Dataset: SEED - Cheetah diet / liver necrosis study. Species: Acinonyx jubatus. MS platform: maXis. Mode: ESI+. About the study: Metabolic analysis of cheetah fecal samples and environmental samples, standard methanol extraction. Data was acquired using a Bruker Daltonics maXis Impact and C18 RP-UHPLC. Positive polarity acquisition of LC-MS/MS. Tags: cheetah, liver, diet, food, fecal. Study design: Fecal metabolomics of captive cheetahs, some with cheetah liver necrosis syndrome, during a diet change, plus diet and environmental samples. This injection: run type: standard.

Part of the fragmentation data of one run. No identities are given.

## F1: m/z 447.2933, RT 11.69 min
    132.991 [44]
    444.461 [136]
    445.281 [204]
    445.458 [73]
    447.294 [999]

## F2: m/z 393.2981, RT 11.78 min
    154.966 [136]
    175.034 [151]
    217.084 [138]
    390.260 [129]
    391.207 [218]
    393.296 [999]

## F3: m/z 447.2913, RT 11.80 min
    158.962 [44]
    273.160 [47]
    444.338 [59]
    444.459 [152]
    445.278 [196]
    445.317 [93]
    445.461 [152]
    447.294 [999]

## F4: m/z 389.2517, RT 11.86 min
    148.986 [36]
    185.116 [41]
    278.210 [45]
    387.234 [147]
    387.269 [82]
    389.252 [999]

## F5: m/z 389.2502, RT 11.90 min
    387.232 [98]
    389.251 [999]

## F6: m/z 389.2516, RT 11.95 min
    150.998 [72]
    184.983 [55]
    387.238 [199]
    387.280 [97]
    389.252 [999]

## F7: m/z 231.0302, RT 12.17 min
    107.061 [258]
    109.077 [74]
    120.964 [52]
    121.968 [75]
    124.088 [671]
    125.092 [55]
    130.967 [178]
    131.967 [50]
    132.965 [49]
    146.956 [54]
    148.087 [606]
    148.949 [55]
    148.978 [999]
    149.083 [233]
    150.977 [151]
    158.974 [435]
    160.970 [121]
    172.086 [122]
    173.095 [48]
    187.882 [66]
    189.112 [127]
    197.882 [45]

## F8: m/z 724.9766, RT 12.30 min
    214.922 [23]
    560.998 [20]
    581.962 [17]
    582.017 [82]
    602.022 [53]
    637.955 [42]
    661.952 [22]
    663.970 [24]
    665.944 [16]
    681.961 [129]
    682.957 [34]
    683.950 [309]
    684.953 [48]
    685.951 [81]
    701.960 [999]
    702.963 [202]
    703.962 [456]
    704.971 [76]
    711.955 [313]
    712.950 [35]
    713.956 [130]
    724.976 [65]

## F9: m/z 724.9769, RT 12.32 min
    540.997 [21]
    560.993 [23]
    562.008 [23]
    582.019 [116]
    583.020 [20]
    599.931 [19]
    602.022 [87]
    637.955 [38]
    661.958 [21]
    663.947 [65]
    681.953 [115]
    683.951 [236]
    684.955 [46]
    685.950 [112]
    701.961 [999]
    702.961 [149]
    703.962 [482]
    704.960 [49]
    711.959 [192]
    712.950 [36]
    713.954 [149]
    724.978 [82]

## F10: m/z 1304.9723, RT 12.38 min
    681.948 [16]
    683.953 [220]
    684.974 [30]
    685.945 [87]
    701.962 [999]
    702.964 [124]
    703.870 [20]
    703.962 [376]
    704.969 [70]
    711.956 [163]
    712.960 [42]
    713.957 [91]
    714.952 [22]
    1304.963 [144]

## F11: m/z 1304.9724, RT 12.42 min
    266.910 [14]
    681.946 [19]
    683.951 [212]
    684.962 [37]
    685.951 [91]
    701.961 [999]
    702.965 [127]
    703.961 [416]
    704.960 [49]
    705.975 [12]
    711.959 [147]
    712.954 [28]
    713.957 [56]
    714.954 [16]
    1304.976 [136]
